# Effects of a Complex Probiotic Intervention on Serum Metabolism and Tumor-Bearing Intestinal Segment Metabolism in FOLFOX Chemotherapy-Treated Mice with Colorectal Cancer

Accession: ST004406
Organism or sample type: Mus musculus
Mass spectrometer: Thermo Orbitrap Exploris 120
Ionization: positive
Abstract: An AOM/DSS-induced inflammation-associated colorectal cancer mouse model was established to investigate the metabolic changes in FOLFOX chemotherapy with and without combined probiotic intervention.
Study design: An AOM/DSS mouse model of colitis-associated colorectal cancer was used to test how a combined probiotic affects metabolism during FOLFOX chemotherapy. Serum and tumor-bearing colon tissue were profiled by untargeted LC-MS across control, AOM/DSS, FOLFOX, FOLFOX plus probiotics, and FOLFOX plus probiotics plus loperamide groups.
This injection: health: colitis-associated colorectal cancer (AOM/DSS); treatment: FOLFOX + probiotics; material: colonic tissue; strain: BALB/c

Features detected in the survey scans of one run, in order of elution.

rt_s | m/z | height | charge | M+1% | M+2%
112 | 209.165 | 1.2e5 | - | - | -
112 | 478.293 | 9.3e5 | - | - | -
112 | 472.399 | 9.2e5 | - | - | -
112 | 424.282 | 7.6e5 | - | - | -
112 | 586.327 | 6.3e5 | - | - | -
112 | 885.545 | 5.9e5 | 1 | 45 | -
112 | 717.554 | 5.5e5 | - | - | -
112 | 490.351 | 4.9e5 | - | - | -
112 | 603.534 | 4.6e5 | - | - | -
112 | 200.996 | 4.4e5 | - | - | -
112 | 883.530 | 4.1e5 | - | - | -
112 | 840.573 | 3.9e5 | 1 | 48 | -
112 | 901.517 | 3.8e5 | - | - | -
112 | 834.525 | 3.2e5 | - | - | -
112 | 899.500 | 3.2e5 | - | - | -
112 | 863.563 | 3.1e5 | - | - | -
112 | 835.532 | 2.8e5 | - | - | -
112 | 861.546 | 2.6e5 | - | - | -
112 | 850.497 | 2.4e5 | - | - | -
112 | 84.064 | 1.5e5 | - | - | -
112 | 170.023 | 1.3e5 | - | - | -
112 | 146.092 | 1.0e5 | - | - | -
113 | 647.304 | 1.0e6 | - | - | -
113 | 602.349 | 8.6e5 | - | - | -
113 | 158.012 | 8.3e5 | - | - | -
113 | 631.330 | 8.2e5 | - | - | -
113 | 464.336 | 7.9e5 | - | - | -
113 | 606.367 | 6.7e5 | - | - | -
113 | 534.352 | 6.7e5 | - | - | -
113 | 104.992 | 5.2e5 | - | - | -
113 | 625.314 | 5.2e5 | - | - | -
113 | 859.530 | 3.9e5 | - | - | -
113 | 858.523 | 3.4e5 | - | - | -
113 | 482.404 | 2.1e5 | - | - | -
113 | 199.039 | 1.9e5 | - | - | -
113 | 540.330 | 1.8e5 | - | - | -
113 | 874.494 | 1.7e5 | - | - | -
113 | 117.066 | 1.4e5 | - | - | -
113 | 105.110 | 1.3e5 | - | - | -
113 | 206.027 | 9.3e4 | - | - | -
114 | 466.352 | 8.4e5 | - | - | -
114 | 580.408 | 7.7e5 | - | - | -
114 | 538.423 | 7.4e5 | - | - | -
114 | 600.332 | 4.3e5 | - | - | -
114 | 577.517 | 2.8e5 | - | - | -
114 | 116.107 | 2.1e5 | - | - | -
114 | 875.502 | 2.1e5 | - | - | -
114 | 128.143 | 9.2e5 | - | - | -
114 | 468.368 | 9.1e5 | - | - | -
114 | 532.338 | 8.8e5 | - | - | -
114 | 790.557 | 7.3e5 | 1 | 49 | -
114 | 614.385 | 5.1e5 | 2 | 60 | -
114 | 788.544 | 4.7e5 | 1 | 56 | -
114 | 536.407 | 4.4e5 | - | - | -
114 | 416.300 | 3.3e5 | - | - | -
114 | 111.091 | 2.5e5 | - | - | -
114 | 267.080 | 2.4e5 | - | - | -
114 | 810.528 | 1.9e5 | - | - | -
114 | 175.050 | 1.0e5 | - | - | -
115 | 353.232 | 1.1e6 | - | - | -
115 | 542.320 | 1.1e6 | - | - | -
115 | 558.296 | 8.1e5 | - | - | -
115 | 619.274 | 7.6e5 | - | - | -
115 | 505.203 | 6.3e5 | - | - | -
115 | 603.298 | 6.1e5 | - | - | -
115 | 581.303 | 5.0e5 | - | - | -
115 | 171.055 | 4.9e5 | - | - | -
115 | 584.356 | 3.6e5 | 2 | 64 | -
115 | 409.198 | 3.4e5 | - | - | -
115 | 393.224 | 3.2e5 | - | - | -
115 | 302.207 | 2.8e5 | - | - | -
115 | 597.282 | 2.7e5 | - | - | -
115 | 562.844 | 2.4e5 | - | - | -
115 | 294.090 | 2.1e5 | - | - | -
115 | 290.269 | 1.7e5 | - | - | -
115 | 227.175 | 1.6e5 | - | - | -
116 | 574.316 | 9.4e5 | - | - | -
116 | 342.177 | 7.1e5 | - | - | -
116 | 578.330 | 6.1e5 | - | - | -
116 | 357.187 | 4.5e5 | - | - | -
116 | 124.086 | 3.9e5 | - | - | -
116 | 351.078 | 3.1e5 | - | - | -
116 | 367.056 | 2.7e5 | - | - | -
116 | 392.104 | 2.7e5 | - | - | -
116 | 174.102 | 2.6e5 | - | - | -
116 | 644.128 | 2.6e5 | - | - | -
116 | 638.110 | 2.4e5 | - | - | -
116 | 329.025 | 2.3e5 | - | - | -
116 | 395.178 | 2.1e5 | - | - | -
116 | 431.130 | 1.4e5 | - | - | -
116 | 165.138 | 1.3e5 | - | - | -
116 | 191.081 | 8.5e4 | - | - | -
116 | 532.280 | 1.1e6 | - | - | -
116 | 772.386 | 1.1e6 | - | - | -
116 | 530.358 | 9.3e5 | - | - | -
116 | 382.146 | 6.5e5 | 1 | 22 | -
116 | 636.397 | 5.9e5 | 2 | 69 | -
116 | 535.214 | 3.7e5 | - | - | -
116 | 390.161 | 3.2e5 | - | - | -
116 | 380.130 | 2.7e5 | - | - | -
116 | 295.165 | 2.3e5 | - | - | -
116 | 381.126 | 2.2e5 | - | - | -
116 | 119.035 | 2.2e5 | - | - | -
116 | 408.082 | 2.2e5 | - | - | -
116 | 404.142 | 2.0e5 | - | - | -
116 | 159.029 | 1.8e5 | - | - | -
116 | 275.048 | 1.5e5 | - | - | -
116 | 622.134 | 1.4e5 | - | - | -
116 | 367.136 | 1.4e5 | - | - | -
116 | 115.123 | 1.2e5 | - | - | -
116 | 275.277 | 1.2e5 | - | - | -
117 | 770.370 | 8.0e5 | - | - | -
117 | 660.102 | 2.8e5 | - | - | -
117 | 313.052 | 2.7e5 | - | - | -
117 | 214.118 | 1.5e5 | - | - | -
117 | 211.039 | 1.4e5 | - | - | -
117 | 368.060 | 1.3e5 | - | - | -
117 | 260.212 | 1.1e5 | - | - | -
117 | 172.152 | 1.0e5 | - | - | -
118 | 392.021 | 8.4e5 | 1 | 10 | -
118 | 120.102 | 6.9e5 | - | - | -
118 | 188.128 | 5.5e5 | - | - | -
118 | 658.411 | 5.2e5 | 2 | 48 | -
118 | 153.040 | 3.9e5 | - | - | -
118 | 411.057 | 3.7e5 | - | - | -
118 | 233.186 | 3.3e5 | - | - | -
118 | 395.079 | 3.2e5 | - | - | -
118 | 540.245 | 3.1e5 | - | - | -
118 | 524.272 | 2.7e5 | - | - | -
118 | 377.145 | 2.6e5 | - | - | -
118 | 169.061 | 1.7e5 | - | - | -
118 | 150.976 | 1.6e5 | - | - | -
118 | 167.154 | 1.0e5 | - | - | -
118 | 504.342 | 1.1e6 | - | - | -
118 | 722.373 | 1.0e6 | - | - | -
118 | 285.083 | 8.3e5 | 1 | 12 | -
118 | 170.117 | 5.8e5 | - | - | -
118 | 210.110 | 5.1e5 | - | - | -
118 | 628.382 | 4.7e5 | 2 | 59 | -
118 | 307.062 | 4.5e5 | - | - | -
118 | 490.290 | 4.1e5 | - | - | -
118 | 323.038 | 3.0e5 | - | - | -
118 | 291.087 | 1.8e5 | - | - | -
118 | 138.055 | 1.7e5 | - | - | -
118 | 135.003 | 1.6e5 | - | - | -
118 | 193.133 | 1.2e5 | - | - | -
118 | 365.002 | 1.0e5 | - | - | -
118 | 195.011 | 1.0e5 | - | - | -
118 | 168.113 | 8.7e4 | - | - | -
118 | 163.073 | 8.1e4 | - | - | -
118 | 191.154 | 8.1e4 | - | - | -
119 | 514.230 | 4.5e5 | - | - | -
119 | 498.256 | 3.1e5 | - | - | -
119 | 606.870 | 2.6e5 | - | - | -
119 | 407.995 | 1.8e5 | - | - | -
119 | 141.102 | 1.5e5 | - | - | -
119 | 332.069 | 1.4e5 | - | - | -
119 | 129.146 | 9.1e4 | - | - | -
119 | 370.146 | 8.9e4 | - | - | -
119 | 84.044 | 8.8e4 | - | - | -
119 | 226.159 | 8.3e4 | - | - | -
120 | 488.311 | 7.7e5 | 1 | 24 | -
120 | 376.047 | 5.0e5 | - | - | -
120 | 474.259 | 4.2e5 | - | - | -
120 | 504.284 | 4.2e5 | - | - | -
120 | 680.424 | 2.9e5 | 2 | 66 | -
120 | 110.071 | 1.9e5 | - | - | -
120 | 242.124 | 1.2e5 | - | - | -
120 | 132.077 | 1.1e5 | - | - | -
120 | 311.171 | 9.2e4 | - | - | -
120 | 265.104 | 6.8e4 | - | - | -
120 | 107.049 | 6.1e5 | - | - | -
120 | 650.396 | 4.9e5 | 1 | 28 | -
120 | 495.319 | 3.3e5 | - | - | -
120 | 195.087 | 2.9e5 | - | - | -
120 | 179.118 | 2.0e5 | - | - | -
120 | 199.107 | 1.6e5 | - | - | -
120 | 414.003 | 1.5e5 | - | - | -
120 | 151.123 | 1.0e5 | - | - | -
120 | 492.973 | 9.9e4 | - | - | -
120 | 86.060 | 9.5e4 | - | - | -
121 | 454.328 | 7.3e5 | - | - | -
121 | 462.295 | 4.7e5 | - | - | -
121 | 386.290 | 3.9e5 | - | - | -
121 | 74.098 | 2.1e5 | - | - | -
121 | 184.144 | 1.8e5 | - | - | -
121 | 289.150 | 1.7e5 | - | - | -
121 | 476.999 | 1.5e5 | - | - | -
121 | 177.138 | 9.8e4 | - | - | -
121 | 429.977 | 8.5e4 | - | - | -
121 | 135.044 | 6.9e4 | - | - | -
122 | 240.102 | 1.1e6 | 1 | 16 | -
122 | 135.091 | 2.4e5 | - | - | -
122 | 702.438 | 1.9e5 | 2 | 68 | -
122 | 128.101 | 8.0e4 | - | - | -
122 | 461.025 | 7.7e4 | - | - | -
122 | 384.274 | 2.1e5 | - | - | -
123 | 198.062 | 6.4e5 | - | - | -
123 | 281.149 | 1.6e5 | - | - | -
123 | 166.054 | 9.2e4 | - | - | -
123 | 169.133 | 8.1e4 | - | - | -
123 | 209.067 | 7.4e4 | - | - | -
123 | 186.112 | 6.8e4 | - | - | -
124 | 172.083 | 1.5e5 | - | - | -
124 | 724.451 | 1.3e5 | 2 | 78 | -
124 | 332.218 | 9.6e4 | - | - | -
124 | 488.978 | 6.8e4 | - | - | -
125 | 672.409 | 4.1e5 | 2 | 68 | -
125 | 650.897 | 2.5e5 | - | - | -
125 | 101.107 | 2.3e5 | - | - | -
125 | 258.108 | 1.2e5 | - | - | -
125 | 286.201 | 1.1e5 | - | - | -
125 | 288.192 | 4.7e5 | - | - | -
125 | 694.422 | 3.7e5 | 1 | 31 | -
125 | 274.201 | 1.1e5 | - | - | -
125 | 746.463 | 9.3e4 | 2 | 90 | -
125 | 157.974 | 6.8e4 | - | - | -
126 | 360.274 | 5.9e5 | - | - | -
126 | 160.133 | 3.1e5 | - | - | -
126 | 339.177 | 7.9e4 | - | - | -
127 | 113.046 | 4.9e5 | - | - | -
127 | 358.259 | 3.2e5 | - | - | -
127 | 112.058 | 1.3e5 | - | - | -
127 | 235.066 | 8.9e4 | - | - | -
127 | 108.055 | 1.1e6 | 1 | 7 | -
127 | 267.134 | 6.7e5 | - | - | -
127 | 146.092 | 1.7e5 | - | - | -
127 | 164.082 | 1.2e5 | - | - | -
127 | 426.321 | 1.2e5 | - | - | -
127 | 137.071 | 8.0e4 | - | - | -
127 | 503.654 | 6.3e4 | - | - | -
128 | 694.924 | 2.7e5 | 2 | 43 | -
128 | 152.118 | 1.4e5 | - | - | -
128 | 96.922 | 1.2e5 | - | - | -
128 | 80.948 | 9.6e4 | - | - | -
128 | 152.057 | 9.4e4 | - | - | -
128 | 141.913 | 7.9e4 | - | - | -
128 | 118.122 | 7.6e4 | - | - | -
128 | 266.877 | 6.4e4 | - | - | -
129 | 271.074 | 7.3e5 | 1 | 12 | -
129 | 123.941 | 6.4e5 | - | - | -
129 | 139.915 | 5.2e5 | - | - | -
129 | 716.435 | 3.5e5 | 2 | 74 | -
129 | 738.448 | 3.2e5 | 2 | 79 | -
129 | 87.055 | 2.2e5 | - | - | -
129 | 192.944 | 1.3e5 | - | - | -
129 | 112.896 | 1.0e5 | - | - | -
129 | 150.055 | 9.6e4 | - | - | -
129 | 162.077 | 8.7e4 | - | - | -
129 | 394.847 | 8.3e4 | - | - | -
129 | 325.844 | 7.6e4 | - | - | -
130 | 107.967 | 8.1e5 | - | - | -
130 | 291.097 | 7.2e5 | - | - | -
130 | 208.918 | 2.6e5 | - | - | -
130 | 119.064 | 2.0e5 | - | - | -
130 | 224.892 | 2.0e5 | - | - | -
130 | 309.870 | 1.5e5 | - | - | -
130 | 293.896 | 1.3e5 | - | - | -
130 | 240.866 | 8.1e4 | - | - | -
130 | 533.005 | 7.3e4 | - | - | -
130 | 512.985 | 6.9e4 | 3 | 76 | -
130 | 87.092 | 8.7e5 | - | - | -
130 | 97.039 | 3.0e5 | - | - | -
130 | 70.029 | 1.6e5 | - | - | -
130 | 81.045 | 1.4e5 | - | - | -
130 | 131.081 | 8.7e4 | - | - | -
131 | 163.050 | 9.8e5 | - | - | -
131 | 128.082 | 4.7e5 | - | - | -
131 | 103.061 | 3.7e5 | - | - | -
131 | 148.039 | 2.7e5 | - | - | -
131 | 290.059 | 1.1e5 | - | - | -
131 | 231.134 | 7.3e4 | - | - | -
132 | 233.149 | 8.2e5 | - | - | -
132 | 357.152 | 4.3e5 | - | - | -
132 | 237.123 | 2.6e5 | - | - | -
132 | 149.071 | 2.2e5 | - | - | -
132 | 512.174 | 2.0e5 | - | - | -
132 | 150.077 | 1.5e5 | - | - | -
132 | 190.144 | 1.1e5 | - | - | -
132 | 527.661 | 8.6e4 | 3 | 88 | -
132 | 213.123 | 7.6e4 | - | - | -
132 | 180.102 | 7.0e4 | - | - | -
133 | 332.243 | 7.0e5 | - | - | -
133 | 355.136 | 5.0e5 | - | - | -
133 | 367.026 | 3.9e5 | - | - | -
133 | 351.052 | 3.3e5 | - | - | -
133 | 760.461 | 3.1e5 | 2 | 83 | -
133 | 326.083 | 2.6e5 | - | - | -
133 | 782.474 | 2.6e5 | 2 | 84 | -
133 | 342.061 | 1.8e5 | - | - | -
133 | 348.066 | 1.6e5 | - | - | -
133 | 345.036 | 1.5e5 | - | - | -
133 | 452.005 | 1.4e5 | - | - | -
133 | 329.058 | 1.3e5 | - | - | -
133 | 368.022 | 1.3e5 | - | - | -
133 | 305.098 | 1.3e5 | - | - | -
133 | 430.012 | 1.0e5 | - | - | -
133 | 542.336 | 1.0e5 | 3 | 67 | -
133 | 383.000 | 8.8e4 | - | - | -
133 | 467.979 | 7.9e4 | - | - | -
133 | 427.037 | 7.0e4 | - | - | -
133 | 804.487 | 1.6e5 | 2 | 108 | -
133 | 144.065 | 8.3e4 | - | - | -
134 | 263.139 | 1.0e6 | 1 | 14 | -
135 | 205.982 | 1.1e5 | - | - | -
135 | 120.055 | 1.0e5 | - | - | -
136 | 155.129 | 9.9e5 | 1 | 7 | -
136 | 258.170 | 2.5e5 | - | - | -
136 | 221.095 | 1.6e5 | - | - | -
136 | 826.500 | 1.0e5 | 2 | 93 | -
136 | 174.066 | 9.4e4 | - | - | -
136 | 557.346 | 7.6e4 | - | - | -
136 | 151.086 | 2.8e5 | - | - | -
136 | 848.513 | 7.5e4 | 2 | 86 | -
137 | 571.687 | 7.8e4 | 3 | 90 | -
138 | 258.108 | 3.4e5 | - | - | -
138 | 251.106 | 2.1e5 | - | - | -
138 | 126.066 | 1.6e5 | - | - | -
138 | 190.008 | 1.1e5 | - | - | -
139 | 88.087 | 8.5e5 | - | - | -
139 | 260.053 | 1.7e5 | - | - | -
139 | 204.086 | 1.7e5 | - | - | -
139 | 160.076 | 1.3e5 | - | - | -
139 | 336.203 | 1.1e5 | - | - | -
139 | 328.223 | 9.2e4 | - | - | -
139 | 222.097 | 7.6e4 | - | - | -
139 | 586.362 | 6.8e4 | 3 | 94 | -
139 | 133.076 | 6.6e4 | - | - | -
139 | 204.061 | 6.4e4 | - | - | -
139 | 182.027 | 2.7e5 | - | - | -
139 | 139.098 | 9.4e4 | - | - | -
139 | 304.087 | 8.4e4 | - | - | -
139 | 316.212 | 7.9e4 | - | - | -
139 | 320.065 | 7.0e4 | - | - | -
139 | 225.098 | 6.9e4 | - | - | -
139 | 177.102 | 6.9e4 | - | - | -
140 | 253.118 | 6.3e5 | - | - | -
140 | 233.149 | 5.3e5 | - | - | -
140 | 98.071 | 1.4e5 | - | - | -
140 | 133.043 | 1.2e5 | - | - | -
140 | 259.069 | 1.1e5 | - | - | -
141 | 112.062 | 7.2e5 | - | - | -
141 | 244.079 | 6.1e5 | - | - | -
141 | 161.071 | 4.3e5 | - | - | -
141 | 187.047 | 3.9e5 | - | - | -
141 | 155.118 | 2.6e5 | - | - | -
141 | 162.112 | 2.1e5 | - | - | -
141 | 184.073 | 2.0e5 | - | - | -
141 | 203.021 | 1.5e5 | - | - | -
141 | 75.055 | 1.3e5 | - | - | -
141 | 211.039 | 1.2e5 | - | - | -
141 | 117.066 | 1.1e5 | - | - | -
141 | 200.082 | 1.0e5 | - | - | -
141 | 139.061 | 8.0e4 | - | - | -
141 | 182.056 | 8.0e4 | - | - | -
141 | 125.082 | 7.3e4 | - | - | -
142 | 122.081 | 8.2e5 | - | - | -
142 | 165.065 | 6.1e5 | - | - | -
142 | 217.166 | 2.7e5 | - | - | -
142 | 288.070 | 2.5e5 | - | - | -
142 | 263.175 | 2.5e5 | 1 | 18 | -
142 | 158.154 | 2.2e5 | - | - | -
142 | 326.146 | 1.8e5 | - | - | -
142 | 185.092 | 8.6e4 | - | - | -
142 | 164.053 | 8.4e4 | - | - | -
142 | 148.060 | 7.5e4 | - | - | -
142 | 140.118 | 6.6e5 | 1 | 8 | -
142 | 238.093 | 3.2e5 | - | - | -
142 | 114.091 | 2.0e5 | - | - | -
142 | 318.227 | 1.7e5 | - | - | -
142 | 260.075 | 1.4e5 | - | - | -
142 | 263.061 | 1.1e5 | - | - | -
142 | 495.296 | 1.0e5 | - | - | -
142 | 479.277 | 1.0e5 | - | - | -
142 | 224.113 | 9.6e4 | - | - | -
142 | 204.123 | 9.1e4 | - | - | -
142 | 268.152 | 8.2e4 | - | - | -
142 | 276.049 | 7.6e4 | - | - | -
142 | 146.117 | 7.4e4 | - | - | -
143 | 256.140 | 1.0e6 | 1 | 10 | -
143 | 123.091 | 1.5e5 | - | - | -
143 | 144.927 | 9.9e4 | - | - | -
143 | 160.096 | 8.9e4 | - | - | -
143 | 145.108 | 6.7e4 | - | - | -
144 | 112.087 | 4.1e5 | - | - | -
145 | 526.314 | 2.7e5 | - | - | -
145 | 302.218 | 1.2e5 | - | - | -
145 | 94.929 | 1.1e5 | - | - | -
146 | 144.982 | 1.3e5 | - | - | -
146 | 144.077 | 8.9e4 | - | - | -
146 | 224.979 | 8.6e4 | - | - | -
146 | 344.981 | 7.6e4 | - | - | -
146 | 281.930 | 6.9e4 | - | - | -
146 | 347.956 | 6.8e4 | - | - | -
147 | 160.901 | 1.4e5 | - | - | -
147 | 165.001 | 1.3e5 | - | - | -
147 | 118.122 | 1.1e5 | - | - | -
147 | 130.050 | 1.0e5 | - | - | -
147 | 224.089 | 9.8e4 | - | - | -
147 | 265.956 | 7.7e4 | - | - | -
